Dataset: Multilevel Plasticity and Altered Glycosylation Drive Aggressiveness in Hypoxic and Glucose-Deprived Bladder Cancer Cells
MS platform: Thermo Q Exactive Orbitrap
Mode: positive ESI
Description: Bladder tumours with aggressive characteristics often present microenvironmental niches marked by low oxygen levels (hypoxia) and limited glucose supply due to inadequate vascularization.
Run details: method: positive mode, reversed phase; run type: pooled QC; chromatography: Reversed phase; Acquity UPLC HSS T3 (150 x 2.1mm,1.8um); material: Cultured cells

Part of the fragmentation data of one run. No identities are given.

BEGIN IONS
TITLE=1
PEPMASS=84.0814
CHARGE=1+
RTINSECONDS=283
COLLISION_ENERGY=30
71.9527 999
84.0813 726
72.0286 613
75.0424 546
END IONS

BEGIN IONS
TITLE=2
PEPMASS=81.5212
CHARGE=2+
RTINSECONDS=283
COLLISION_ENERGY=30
65.9944 999
56.9656 860
79.0548 686
63.0073 369
71.0299 103
64.0153 90
56.2294 81
65.0489 80
89.7414 74
115.0088 72
END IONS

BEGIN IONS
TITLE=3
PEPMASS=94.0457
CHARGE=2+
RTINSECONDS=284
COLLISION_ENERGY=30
71.0299 999
62.0246 136
71.5304 131
80.0351 114
59.5220 82
82.0145 64
72.0286 55
100.0250 52
82.5378 35
58.9986 24
END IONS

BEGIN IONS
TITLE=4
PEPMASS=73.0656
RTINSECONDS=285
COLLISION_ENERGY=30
73.0656 999
55.0551 44
63.7805 27
53.0030 26
53.3359 25
END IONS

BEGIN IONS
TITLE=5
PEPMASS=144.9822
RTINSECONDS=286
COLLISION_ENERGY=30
122.0195 999
84.9604 542
103.9561 461
121.9665 435
62.9299 308
104.0092 237
60.9873 215
120.0238 77
78.9977 39
131.9617 19
END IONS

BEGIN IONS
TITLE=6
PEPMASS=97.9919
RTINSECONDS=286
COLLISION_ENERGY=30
87.0048 999
56.9657 330
77.9996 265
72.9379 228
74.9984 79
86.0072 67
71.9410 62
56.9431 25
89.9408 16
70.9424 14
END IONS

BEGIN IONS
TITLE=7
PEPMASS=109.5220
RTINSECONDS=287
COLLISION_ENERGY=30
87.0047 999
77.9995 228
72.9379 55
86.0072 48
96.0098 37
74.9984 33
71.9411 19
65.9931 11
END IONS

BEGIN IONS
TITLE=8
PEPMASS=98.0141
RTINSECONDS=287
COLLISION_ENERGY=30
87.0047 999
56.9657 312
72.9379 225
77.9995 193
74.9983 86
71.9410 68
96.0097 39
90.9484 30
86.0071 29
56.9429 27
END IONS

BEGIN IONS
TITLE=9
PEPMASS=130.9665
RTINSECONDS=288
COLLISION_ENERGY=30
87.0047 999
113.9640 492
77.9995 209
72.9379 179
112.9671 61
71.9411 55
88.0048 43
89.9405 39
96.0097 34
97.0099 25
END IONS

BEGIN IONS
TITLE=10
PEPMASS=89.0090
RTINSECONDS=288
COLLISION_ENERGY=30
72.0452 999
87.0048 15
72.9379 13
END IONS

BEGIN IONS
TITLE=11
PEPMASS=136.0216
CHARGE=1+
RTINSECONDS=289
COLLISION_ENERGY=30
136.0217 999
109.0112 15
END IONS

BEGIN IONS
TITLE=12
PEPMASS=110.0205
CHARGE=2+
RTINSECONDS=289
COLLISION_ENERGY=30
87.0047 999
113.9641 742
77.9995 247
131.9745 136
86.5063 97
112.9671 93
87.5062 57
72.9379 56
96.0098 42
77.5010 29
END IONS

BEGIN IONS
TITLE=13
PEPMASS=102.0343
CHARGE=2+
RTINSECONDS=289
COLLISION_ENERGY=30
56.9657 999
79.0186 402
74.0972 243
70.0134 189
67.5107 135
88.0238 134
58.5055 133
60.9873 101
58.0659 60
78.9978 58
END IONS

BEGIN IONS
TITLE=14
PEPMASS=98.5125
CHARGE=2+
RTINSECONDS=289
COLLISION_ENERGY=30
113.9641 999
87.0047 836
56.9657 218
72.9379 199
131.9746 172
81.0704 167
77.9994 152
112.9673 103
86.5064 100
71.9410 46
END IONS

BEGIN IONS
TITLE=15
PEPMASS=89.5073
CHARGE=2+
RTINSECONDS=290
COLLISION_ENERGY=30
72.0452 999
113.9641 62
73.0483 41
72.0816 37
56.9656 37
72.9378 22
87.0047 14
END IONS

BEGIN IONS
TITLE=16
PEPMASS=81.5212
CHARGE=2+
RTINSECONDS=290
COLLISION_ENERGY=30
56.9657 999
65.9943 976
79.0550 675
63.0073 328
58.5054 159
71.0300 134
53.0395 85
66.2510 68
74.6890 65
140.9786 64
END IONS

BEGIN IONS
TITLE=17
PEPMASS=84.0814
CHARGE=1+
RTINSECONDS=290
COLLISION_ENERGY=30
71.9527 999
78.6826 455
59.5065 413
70.9332 402
59.5096 390
51.9223 373
END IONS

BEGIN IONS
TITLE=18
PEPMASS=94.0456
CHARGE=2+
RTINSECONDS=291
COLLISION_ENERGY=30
71.0299 999
71.5304 144
62.0247 119
80.0351 98
59.5220 78
82.0146 69
72.0286 53
100.0249 51
82.5378 33
58.9987 26
END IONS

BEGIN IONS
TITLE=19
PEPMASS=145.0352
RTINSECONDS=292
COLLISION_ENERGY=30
122.0195 999
103.9561 467
121.9666 442
62.9299 345
104.0091 260
60.9874 197
84.9605 83
78.9978 45
120.0243 31
85.9637 22
END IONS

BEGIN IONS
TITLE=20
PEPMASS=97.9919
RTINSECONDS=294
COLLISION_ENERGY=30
87.0047 999
56.9657 294
77.9995 219
72.9379 198
74.9983 102
71.9410 79
86.0071 27
96.0099 25
56.9431 24
77.0020 13
END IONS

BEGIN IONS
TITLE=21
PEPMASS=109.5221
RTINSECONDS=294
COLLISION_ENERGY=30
87.0047 999
77.9995 254
72.9379 54
86.0071 44
96.0098 36
74.9984 30
71.9410 18
77.0019 13
65.9931 13
87.0269 11
END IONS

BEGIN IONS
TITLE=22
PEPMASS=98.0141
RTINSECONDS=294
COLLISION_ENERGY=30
87.0047 999
56.9657 298
72.9379 230
77.9995 196
74.9983 102
71.9410 48
96.0100 39
86.0071 31
56.9430 25
90.9483 25
END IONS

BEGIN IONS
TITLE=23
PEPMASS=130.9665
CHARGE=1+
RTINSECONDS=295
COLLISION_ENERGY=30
87.0047 999
113.9641 537
77.9995 251
72.9379 184
71.9410 63
88.0050 59
112.9674 52
89.9406 52
96.0100 44
71.9301 28
END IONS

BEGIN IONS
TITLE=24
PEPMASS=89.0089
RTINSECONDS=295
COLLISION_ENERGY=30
72.0452 999
87.0048 30
72.9379 15
END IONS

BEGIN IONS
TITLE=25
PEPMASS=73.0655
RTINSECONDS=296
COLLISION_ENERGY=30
73.0656 999
55.0551 55
53.0032 41
54.9402 21
65.8992 20
53.1388 18
50.1958 18
END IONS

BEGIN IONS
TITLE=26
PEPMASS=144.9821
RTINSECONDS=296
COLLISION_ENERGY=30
122.0196 999
84.9604 553
121.9664 525
103.9561 496
62.9299 328
104.0091 257
60.9873 250
78.9977 97
120.0238 29
85.9640 21
END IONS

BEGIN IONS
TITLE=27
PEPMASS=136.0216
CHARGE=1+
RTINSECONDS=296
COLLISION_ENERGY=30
136.0218 999
109.0113 18
END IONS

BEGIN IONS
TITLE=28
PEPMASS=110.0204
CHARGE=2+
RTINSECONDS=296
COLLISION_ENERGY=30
87.0047 999
113.9641 779
77.9995 233
131.9745 151
86.5063 107
112.9672 93
87.5063 56
72.9379 54
96.0099 41
98.5127 28
END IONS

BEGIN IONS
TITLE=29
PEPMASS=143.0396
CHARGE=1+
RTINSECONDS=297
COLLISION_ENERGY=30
120.0239 999
60.9874 556
102.0135 540
84.9604 286
78.9978 188
79.0186 110
70.0135 54
97.0084 47
56.9659 21
61.0083 18
END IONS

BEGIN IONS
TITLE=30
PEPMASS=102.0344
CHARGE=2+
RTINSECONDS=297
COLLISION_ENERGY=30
56.9657 999
79.0186 412
74.0972 205
70.0133 190
67.5107 120
58.5055 108
60.9873 106
88.0238 92
58.0660 58
74.0608 47
END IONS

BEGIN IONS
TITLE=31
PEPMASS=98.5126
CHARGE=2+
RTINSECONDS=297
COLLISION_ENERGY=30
113.9641 999
87.0047 809
56.9657 249
72.9380 201
81.0706 183
131.9745 161
77.9996 154
112.9675 137
86.5063 71
74.9984 71
END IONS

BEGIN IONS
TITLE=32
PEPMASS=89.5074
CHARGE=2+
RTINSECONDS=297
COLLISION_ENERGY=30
72.0452 999
113.9642 58
72.0814 42
73.0485 40
56.9657 31
72.9379 24
87.0050 20
END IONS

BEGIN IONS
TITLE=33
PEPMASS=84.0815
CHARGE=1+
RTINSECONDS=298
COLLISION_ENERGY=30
72.0285 999
71.9526 984
60.0045 544
50.0636 524
END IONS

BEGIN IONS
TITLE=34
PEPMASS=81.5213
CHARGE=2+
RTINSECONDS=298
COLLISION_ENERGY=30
65.9944 999
56.9657 736
79.0549 526
63.0073 284
92.6190 111
67.5107 105
71.0299 57
53.0395 53
98.9398 47
93.4297 47
END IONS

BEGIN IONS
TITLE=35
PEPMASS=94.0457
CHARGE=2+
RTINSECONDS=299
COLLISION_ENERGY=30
71.0299 999
71.5304 143
80.0351 115
62.0247 114
59.5220 72
82.0145 54
100.0249 50
72.0286 46
82.5378 39
50.5167 22
END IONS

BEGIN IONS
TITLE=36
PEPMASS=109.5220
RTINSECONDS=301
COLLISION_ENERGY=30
87.0047 999
77.9995 246
72.9379 49
86.0072 49
96.0099 41
74.9984 35
71.9410 20
77.0018 11
END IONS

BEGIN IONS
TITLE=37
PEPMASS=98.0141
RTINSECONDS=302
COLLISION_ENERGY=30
87.0047 999
56.9657 291
72.9379 223
77.9995 207
74.9984 97
71.9410 61
86.0076 39
96.0100 32
90.9484 23
56.9431 19
END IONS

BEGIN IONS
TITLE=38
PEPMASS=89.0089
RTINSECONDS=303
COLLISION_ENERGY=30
72.0452 999
87.0047 28
72.9379 19
END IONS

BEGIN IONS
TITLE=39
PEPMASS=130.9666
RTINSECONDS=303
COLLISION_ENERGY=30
87.0047 999
113.9640 599
77.9995 250
72.9379 168
112.9672 63
71.9410 55
88.0048 46
96.0100 40
89.9404 29
71.9301 22
END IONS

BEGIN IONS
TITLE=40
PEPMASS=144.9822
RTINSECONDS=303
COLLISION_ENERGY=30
122.0197 999
121.9665 550
84.9604 464
103.9562 461
62.9299 293
104.0092 254
60.9875 179
78.9977 44
120.0240 32
121.0276 32
END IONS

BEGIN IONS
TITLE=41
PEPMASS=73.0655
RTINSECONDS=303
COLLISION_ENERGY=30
73.0656 999
53.0031 49
55.0552 37
71.4476 26
54.6575 24
67.5836 24
60.1818 21
END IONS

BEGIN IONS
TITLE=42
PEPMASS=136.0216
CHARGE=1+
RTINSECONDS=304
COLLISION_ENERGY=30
136.0218 999
109.0112 16
END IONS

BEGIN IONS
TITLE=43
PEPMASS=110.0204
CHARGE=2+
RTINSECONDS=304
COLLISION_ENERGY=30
87.0046 999
113.9640 802
77.9994 256
131.9743 154
86.5062 111
112.9671 99
72.9378 64
87.5061 54
96.0097 47
74.9983 33
END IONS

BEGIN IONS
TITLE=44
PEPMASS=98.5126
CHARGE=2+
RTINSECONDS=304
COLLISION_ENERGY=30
113.9641 999
87.0047 746
56.9656 248
72.9379 192
81.0705 179
77.9995 174
131.9746 167
112.9671 137
86.5063 94
108.9588 70
END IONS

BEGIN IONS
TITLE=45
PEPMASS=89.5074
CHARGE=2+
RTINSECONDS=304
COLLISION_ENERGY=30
72.0452 999
113.9642 72
56.9657 36
72.9379 33
73.0484 31
72.0815 31
87.0046 26
END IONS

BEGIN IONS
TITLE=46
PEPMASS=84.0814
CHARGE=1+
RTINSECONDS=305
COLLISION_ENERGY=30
72.0288 999
79.5268 666
81.4819 579
59.8875 536
END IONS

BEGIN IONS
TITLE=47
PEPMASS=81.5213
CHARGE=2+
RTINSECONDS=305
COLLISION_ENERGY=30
65.9944 999
56.9657 617
79.0549 566
63.0072 307
71.0299 245
53.0394 80
92.6206 76
64.0154 63
67.5106 61
79.3496 59
END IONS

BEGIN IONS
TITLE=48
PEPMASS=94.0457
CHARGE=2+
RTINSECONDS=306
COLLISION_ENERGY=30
71.0299 999
71.5304 125
62.0247 109
80.0351 82
59.5220 77
82.0145 53
100.0250 53
72.0286 44
82.5378 30
80.5359 19
END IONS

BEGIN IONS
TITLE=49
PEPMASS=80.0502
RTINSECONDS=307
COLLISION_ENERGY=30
80.0502 999
63.9986 148
61.0115 39
53.0395 22
65.9943 21
65.0020 18
64.9980 16
62.0148 12
53.0031 12
62.0193 7
END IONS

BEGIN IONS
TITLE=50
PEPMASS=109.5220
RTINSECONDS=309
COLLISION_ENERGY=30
87.0047 999
77.9995 244
72.9379 53
86.0071 44
96.0099 44
74.9984 34
71.9410 17
65.9931 12
77.0019 11
END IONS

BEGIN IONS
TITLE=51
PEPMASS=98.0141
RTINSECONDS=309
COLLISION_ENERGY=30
87.0047 999
56.9657 319
72.9379 205
77.9995 192
74.9984 85
71.9411 66
96.0098 41
56.9431 32
65.9931 31
90.9484 28
END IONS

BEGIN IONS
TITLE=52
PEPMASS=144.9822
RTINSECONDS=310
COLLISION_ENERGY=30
122.0197 999
121.9665 637
103.9562 550
84.9604 493
62.9299 365
104.0092 255
60.9874 197
78.9978 113
120.0243 31
END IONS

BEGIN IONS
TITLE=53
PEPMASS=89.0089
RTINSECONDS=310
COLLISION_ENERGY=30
72.0452 999
87.0048 24
72.9378 17
END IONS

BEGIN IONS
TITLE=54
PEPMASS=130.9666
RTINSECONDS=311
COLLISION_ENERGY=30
87.0047 999
113.9641 547
77.9995 240
72.9379 162
112.9672 63
88.0048 60
71.9411 49
96.0099 48
89.9405 36
71.9301 33
END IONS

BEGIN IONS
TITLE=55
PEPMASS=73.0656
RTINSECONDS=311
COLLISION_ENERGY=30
73.0656 999
53.0031 54
55.0551 52
END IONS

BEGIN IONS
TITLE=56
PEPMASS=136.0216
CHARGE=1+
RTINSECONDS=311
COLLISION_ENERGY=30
136.0217 999
109.0111 21
END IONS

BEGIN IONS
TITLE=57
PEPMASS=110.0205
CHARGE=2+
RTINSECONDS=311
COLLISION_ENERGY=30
87.0047 999
113.9641 764
77.9995 234
131.9745 163
86.5063 96
112.9672 93
72.9379 63
87.5064 51
96.0101 38
74.9984 31
END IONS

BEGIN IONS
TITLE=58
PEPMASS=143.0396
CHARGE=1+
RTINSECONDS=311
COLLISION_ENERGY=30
120.0239 999
60.9873 504
102.0135 489
84.9604 327
78.9978 168
79.0186 113
70.0134 75
97.0083 44
60.0453 39
56.9657 22
END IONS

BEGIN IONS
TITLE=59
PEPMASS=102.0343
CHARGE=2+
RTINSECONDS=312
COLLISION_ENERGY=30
56.9657 999
79.0186 420
74.0972 315
70.0134 233
67.5107 163
88.0239 125
58.5055 120
60.9873 97
58.0660 91
74.0609 59
END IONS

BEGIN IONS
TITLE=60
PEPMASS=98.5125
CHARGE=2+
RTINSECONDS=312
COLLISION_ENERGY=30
113.9641 999
87.0047 813
56.9656 224
81.0706 222
72.9379 195
77.9996 165
131.9745 145
112.9669 107
86.5064 76
79.0550 68
END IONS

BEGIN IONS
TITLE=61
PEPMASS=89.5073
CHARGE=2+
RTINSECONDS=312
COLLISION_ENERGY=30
72.0452 999
113.9641 86
73.0484 45
56.9656 40
72.0816 38
87.0049 25
72.9379 15
END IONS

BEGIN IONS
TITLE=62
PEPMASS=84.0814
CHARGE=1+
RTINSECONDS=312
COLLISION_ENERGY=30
71.9525 999
72.0285 947
79.0831 652
67.7197 615
59.1357 551
END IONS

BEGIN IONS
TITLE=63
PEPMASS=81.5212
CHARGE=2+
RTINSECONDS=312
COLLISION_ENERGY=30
65.9945 999
79.0551 948
56.9657 911
63.0073 392
71.0299 148
92.6199 107
67.5108 98
80.0073 80
157.5310 79
58.5053 77
END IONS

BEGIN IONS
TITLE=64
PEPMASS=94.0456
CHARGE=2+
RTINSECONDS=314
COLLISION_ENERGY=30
71.0299 999
71.5304 146
62.0247 106
80.0351 104
59.5220 81
82.0145 59
100.0249 53
72.0287 44
82.5377 36
58.9987 24
END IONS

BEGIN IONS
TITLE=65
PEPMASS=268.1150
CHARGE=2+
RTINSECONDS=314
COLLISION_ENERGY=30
57.0707 999
95.0862 989
164.9756 460
256.0011 338
312.3042 262
86.0972 256
230.9632 253
395.1893 247
127.9407 237
117.0002 234
END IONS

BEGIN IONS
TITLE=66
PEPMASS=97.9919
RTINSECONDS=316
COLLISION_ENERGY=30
87.0047 999
56.9657 345
72.9379 235
77.9995 211
74.9983 91
71.9412 65
96.0098 54
86.0071 28
56.9431 24
65.9931 20
END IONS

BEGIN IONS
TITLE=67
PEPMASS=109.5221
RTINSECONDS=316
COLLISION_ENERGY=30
87.0047 999
77.9995 230
72.9379 58
86.0071 44
74.9984 40
96.0099 40
71.9410 20
77.0017 13
END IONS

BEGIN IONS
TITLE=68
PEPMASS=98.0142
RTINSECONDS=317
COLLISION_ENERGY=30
87.0047 999
56.9657 318
72.9379 212
77.9995 206
74.9984 97
71.9411 65
96.0099 45
86.0072 37
90.9484 36
56.9432 31
END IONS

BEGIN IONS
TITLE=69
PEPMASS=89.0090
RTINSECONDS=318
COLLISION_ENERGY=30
72.0452 999
72.9380 16
87.0048 14
END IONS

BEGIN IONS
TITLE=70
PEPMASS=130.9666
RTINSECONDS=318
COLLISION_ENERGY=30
87.0047 999
113.9641 524
77.9995 225
72.9379 147
88.0049 59
112.9673 54
71.9411 43
96.0100 40
89.9405 38
71.9301 26
END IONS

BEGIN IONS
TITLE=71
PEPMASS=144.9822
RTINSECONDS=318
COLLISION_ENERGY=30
122.0195 999
84.9604 532
103.9561 500
121.9665 481
62.9299 279
60.9873 249
104.0091 231
78.9979 82
121.0272 35
120.0242 31
END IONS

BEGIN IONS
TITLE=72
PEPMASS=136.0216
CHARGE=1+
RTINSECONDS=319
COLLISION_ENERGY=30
136.0217 999
109.0110 22
END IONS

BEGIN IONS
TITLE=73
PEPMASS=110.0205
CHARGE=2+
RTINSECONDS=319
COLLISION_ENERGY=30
87.0047 999
113.9641 783
77.9995 215
131.9745 149
86.5063 114
112.9672 100
72.9379 54
87.5064 51
96.0100 42
98.5128 31
END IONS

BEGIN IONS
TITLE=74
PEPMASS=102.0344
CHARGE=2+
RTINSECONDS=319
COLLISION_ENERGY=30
56.9657 999
79.0186 383
74.0972 284
70.0134 213
67.5107 148
58.5055 115
58.0659 100
88.0237 88
60.9873 73
74.0607 70
END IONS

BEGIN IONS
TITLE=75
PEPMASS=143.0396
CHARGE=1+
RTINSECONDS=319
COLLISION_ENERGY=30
120.0239 999
60.9873 505
102.0136 497
84.9604 320
78.9978 196
79.0187 151
70.0133 88
97.0083 74
56.9657 42
60.0452 38
END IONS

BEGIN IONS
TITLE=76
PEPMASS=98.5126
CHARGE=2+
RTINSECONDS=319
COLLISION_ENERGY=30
113.9641 999
87.0047 877
56.9657 227
81.0706 222
77.9995 201
72.9379 190
131.9744 158
112.9672 129
86.5062 112
108.9588 62
END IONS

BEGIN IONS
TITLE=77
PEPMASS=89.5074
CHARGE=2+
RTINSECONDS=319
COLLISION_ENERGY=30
72.0452 999
113.9640 75
72.0814 44
73.0485 34
56.9656 33
87.0046 25
72.9379 24
164.9658 10
END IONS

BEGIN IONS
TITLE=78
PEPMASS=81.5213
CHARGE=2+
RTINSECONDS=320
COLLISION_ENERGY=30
65.9944 999
56.9657 602
79.0550 592
63.0074 308
151.0647 63
130.1376 62
160.5718 61
125.0263 58
58.5054 57
53.0394 56
END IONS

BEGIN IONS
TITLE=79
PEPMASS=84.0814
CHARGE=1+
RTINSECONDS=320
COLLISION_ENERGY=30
71.9527 999
72.0287 964
82.3194 646
56.9656 615
65.2229 571
51.3160 519
53.1575 455
END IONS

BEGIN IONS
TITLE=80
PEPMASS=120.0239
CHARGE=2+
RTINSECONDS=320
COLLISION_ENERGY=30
120.0239 999
91.0548 611
60.9873 546
78.9978 451
97.0082 365
86.0042 313
102.0136 277
79.0220 217
76.9991 153
95.0097 107
END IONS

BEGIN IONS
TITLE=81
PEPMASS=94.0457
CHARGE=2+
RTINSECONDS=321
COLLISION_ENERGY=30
71.0299 999
71.5304 146
62.0247 112
80.0351 95
59.5220 78
82.0145 54
100.0249 46
72.0287 39
82.5378 31
58.9986 22
END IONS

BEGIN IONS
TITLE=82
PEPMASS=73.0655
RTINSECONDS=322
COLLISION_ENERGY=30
73.0655 999
55.0551 60
53.0030 53
64.3641 29
52.1163 27
67.8405 25
52.8060 25
65.5969 21
END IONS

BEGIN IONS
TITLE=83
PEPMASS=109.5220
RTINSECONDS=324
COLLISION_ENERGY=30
87.0047 999
77.9995 246
72.9379 58
86.0071 47
96.0099 42
74.9983 31
71.9409 19
86.9829 11
68.9941 10
END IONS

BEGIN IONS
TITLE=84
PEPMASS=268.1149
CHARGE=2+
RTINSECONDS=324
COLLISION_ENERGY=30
57.0707 999
256.0039 779
95.0862 561
71.0864 544
104.1077 426
85.1019 366
86.0972 309
184.0737 302
156.5193 259
67.0551 239
END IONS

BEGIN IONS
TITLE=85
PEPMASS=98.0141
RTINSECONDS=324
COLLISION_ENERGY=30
87.0047 999
56.9657 318
72.9380 224
77.9995 218
74.9984 146
71.9409 75
96.0099 31
56.9430 29
90.9484 27
86.0071 26
END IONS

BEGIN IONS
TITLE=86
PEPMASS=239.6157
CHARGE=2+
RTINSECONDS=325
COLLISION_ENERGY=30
129.5247 999
112.9913 658
138.5294 627
184.0739 621
157.5376 545
104.1076 393
86.0971 380
431.9388 159
131.0018 138
84.9603 137
END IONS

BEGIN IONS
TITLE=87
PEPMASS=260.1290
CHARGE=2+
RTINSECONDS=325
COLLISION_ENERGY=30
129.5245 999
138.5298 868
184.0735 722
112.9914 709
157.5377 537
104.1075 446
57.0707 217
148.5322 190
131.0019 150
86.0972 150
END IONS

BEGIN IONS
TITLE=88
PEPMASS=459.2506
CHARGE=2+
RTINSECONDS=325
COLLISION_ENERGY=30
104.1076 999
86.0971 141
459.2504 63
105.1108 40
180.9574 38
162.9471 36
184.0740 36
71.0737 30
422.2665 23
257.2116 22
END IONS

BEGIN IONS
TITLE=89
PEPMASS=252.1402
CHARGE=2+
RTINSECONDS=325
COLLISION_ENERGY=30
149.5489 999
104.1075 941
92.6197 322
59.0500 235
228.4764 211
330.0155 202
165.0039 191
211.2413 178
115.7390 177
436.1011 177
END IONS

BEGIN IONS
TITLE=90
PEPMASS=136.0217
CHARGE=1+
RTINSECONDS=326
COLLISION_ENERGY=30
136.0217 999
109.0112 18
END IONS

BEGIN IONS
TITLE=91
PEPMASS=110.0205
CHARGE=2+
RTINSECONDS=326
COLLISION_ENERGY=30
87.0047 999
113.9641 782
77.9995 224
131.9744 160
86.5062 117
112.9673 101
72.9379 62
87.5064 55
96.0099 51
74.9984 35
END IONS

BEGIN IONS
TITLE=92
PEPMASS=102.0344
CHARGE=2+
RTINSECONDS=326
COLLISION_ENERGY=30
56.9657 999
79.0186 441
74.0972 213
70.0134 201
67.5107 156
58.5055 117
88.0237 109
74.0609 71
58.0660 64
60.9873 59
END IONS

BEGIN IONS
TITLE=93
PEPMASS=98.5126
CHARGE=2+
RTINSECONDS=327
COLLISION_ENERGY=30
113.9640 999
87.0047 699
56.9657 254
81.0706 233
131.9746 209
72.9379 193
77.9994 165
112.9671 132
79.0550 96
74.9984 92
END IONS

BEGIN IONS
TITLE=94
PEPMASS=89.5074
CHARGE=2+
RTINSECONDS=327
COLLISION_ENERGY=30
72.0451 999
113.9640 67
73.0484 45
72.9378 31
72.0816 29
56.9656 28
87.0048 26
END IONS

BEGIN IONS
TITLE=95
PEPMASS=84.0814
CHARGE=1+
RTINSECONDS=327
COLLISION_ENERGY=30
71.9526 999
72.0286 893
60.5206 636
53.7079 544
54.3207 523
58.8427 507
END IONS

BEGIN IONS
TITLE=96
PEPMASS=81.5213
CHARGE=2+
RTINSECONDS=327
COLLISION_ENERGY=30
65.9943 999
56.9657 649
79.0550 648
63.0075 327
53.0396 82
71.0299 79
53.0033 69
67.5108 57
114.1147 52
58.5056 51
END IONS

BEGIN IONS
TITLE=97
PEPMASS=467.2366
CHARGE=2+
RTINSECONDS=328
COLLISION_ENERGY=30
104.1075 999
86.0971 411
184.0735 222
422.2654 108
71.0737 67
125.0002 63
196.9296 56
494.1965 47
105.1108 43
438.1714 37
END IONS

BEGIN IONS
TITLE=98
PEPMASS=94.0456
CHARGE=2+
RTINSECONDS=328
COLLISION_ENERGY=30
71.0299 999
62.0247 150
71.5304 141
80.0351 92
59.5220 85
82.0145 50
72.0286 48
100.0249 46
82.5378 27
50.5167 26
END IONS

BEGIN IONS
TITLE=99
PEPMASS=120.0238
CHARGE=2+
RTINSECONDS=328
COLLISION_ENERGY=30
120.0240 999
91.0549 644
60.9874 501
78.9977 450
97.0082 347
86.0043 343
79.0220 313
102.0135 304
92.0582 164
76.9992 142
END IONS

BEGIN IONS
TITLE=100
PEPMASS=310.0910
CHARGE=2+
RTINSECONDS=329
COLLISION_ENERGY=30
193.5032 999
104.1074 917
179.4871 690
256.5738 676
188.4924 381
247.5685 304
86.0970 288
84.9605 252
564.1968 251
57.0707 248
END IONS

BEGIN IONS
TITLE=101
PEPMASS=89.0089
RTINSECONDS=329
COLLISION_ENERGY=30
72.0452 999
87.0047 19
72.9379 14
END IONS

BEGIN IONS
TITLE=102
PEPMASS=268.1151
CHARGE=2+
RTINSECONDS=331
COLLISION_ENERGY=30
57.0709 999
256.0030 819
71.0864 642
95.0861 472
164.9746 279
85.1018 262
67.0549 244
330.0367 220
86.0971 201
431.9572 200
END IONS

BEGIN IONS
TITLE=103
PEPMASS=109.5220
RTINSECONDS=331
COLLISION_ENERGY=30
87.0047 999
77.9995 232
72.9380 52
96.0099 40
74.9984 35
86.0072 30
71.9410 21
65.9932 16
86.9829 11
END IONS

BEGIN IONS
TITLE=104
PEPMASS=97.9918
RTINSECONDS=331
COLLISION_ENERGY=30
87.0047 999
56.9657 381
77.9995 253
72.9379 188
74.9984 126
71.9409 77
86.0069 55
96.0099 32
65.9931 27
56.9432 19
END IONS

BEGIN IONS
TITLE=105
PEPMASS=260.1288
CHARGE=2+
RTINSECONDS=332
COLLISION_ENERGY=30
138.5298 999
184.0740 935
112.9915 890
157.5376 818
129.5248 810
104.1075 519
148.5324 338
57.0707 174
86.0972 159
56.9658 139
END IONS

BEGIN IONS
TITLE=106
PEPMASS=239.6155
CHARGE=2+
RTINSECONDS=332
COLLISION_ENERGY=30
84.9604 999
184.0738 407
138.5298 400
164.9843 329
112.9913 329
129.5246 291
165.0312 269
164.9324 229
174.9859 228
198.4049 219
END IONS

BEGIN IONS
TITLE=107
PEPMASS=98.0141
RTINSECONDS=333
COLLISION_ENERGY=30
87.0047 999
56.9657 324
77.9995 233
72.9379 219
74.9985 115
71.9411 68
65.9932 20
90.9484 19
56.9432 19
84.0041 16
END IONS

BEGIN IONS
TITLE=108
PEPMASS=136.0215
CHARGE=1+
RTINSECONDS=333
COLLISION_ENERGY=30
136.0217 999
109.0113 8
END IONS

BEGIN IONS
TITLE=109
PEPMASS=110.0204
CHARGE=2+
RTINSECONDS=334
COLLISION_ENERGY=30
87.0047 999
113.9641 793
77.9995 250
131.9745 153
86.5062 116
112.9671 102
72.9379 60
87.5062 48
96.0099 33
77.5009 32
END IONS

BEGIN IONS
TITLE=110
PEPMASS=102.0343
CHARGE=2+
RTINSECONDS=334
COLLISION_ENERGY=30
56.9656 999
79.0186 385
74.0972 211
70.0133 204
67.5107 133
88.0238 92
58.5054 89
58.0660 67
60.9873 63
61.0081 52
END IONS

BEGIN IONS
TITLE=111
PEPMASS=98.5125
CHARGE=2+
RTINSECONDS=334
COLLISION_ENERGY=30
113.9640 999
87.0047 898
56.9657 259
81.0705 216
72.9378 210
131.9746 173
77.9994 172
112.9671 142
79.0549 101
74.9983 90
END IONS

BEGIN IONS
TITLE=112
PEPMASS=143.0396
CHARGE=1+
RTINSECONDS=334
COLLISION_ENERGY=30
120.0239 999
60.9873 475
84.9604 470
102.0136 463
78.9977 182
79.0186 173
70.0134 102
56.9657 65
97.0085 64
60.0453 50
END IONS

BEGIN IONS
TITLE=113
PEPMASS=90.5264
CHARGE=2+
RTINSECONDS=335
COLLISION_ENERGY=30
56.9657 999
67.5107 150
79.0187 113
72.0816 111
73.0486 107
58.5055 92
70.0134 67
76.5159 32
164.9872 21
88.0240 20
END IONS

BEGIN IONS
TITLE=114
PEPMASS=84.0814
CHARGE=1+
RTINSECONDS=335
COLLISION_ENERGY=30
71.9526 999
72.0286 872
51.0748 571
50.9044 510
END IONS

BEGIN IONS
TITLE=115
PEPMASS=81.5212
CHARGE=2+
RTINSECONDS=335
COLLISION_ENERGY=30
65.9943 999
56.9657 548
79.0549 491
63.0073 236
71.0300 65
67.5105 51
79.7353 46
57.9307 43
75.2511 43
62.2398 43
END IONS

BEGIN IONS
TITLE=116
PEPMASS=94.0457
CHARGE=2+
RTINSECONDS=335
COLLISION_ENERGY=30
71.0299 999
71.5304 151
62.0246 138
80.0351 102
59.5220 79
82.0145 52
100.0248 51
72.0286 50
82.5378 45
58.9986 28
END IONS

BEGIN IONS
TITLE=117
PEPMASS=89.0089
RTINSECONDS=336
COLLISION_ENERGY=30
72.0452 999
87.0048 20
72.9380 19
END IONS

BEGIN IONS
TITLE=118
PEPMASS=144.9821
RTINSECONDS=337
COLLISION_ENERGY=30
122.0196 999
121.9665 584
103.9560 438
84.9604 410
62.9299 338
104.0091 203
60.9874 198
78.9977 41
97.0082 20
131.9611 20
END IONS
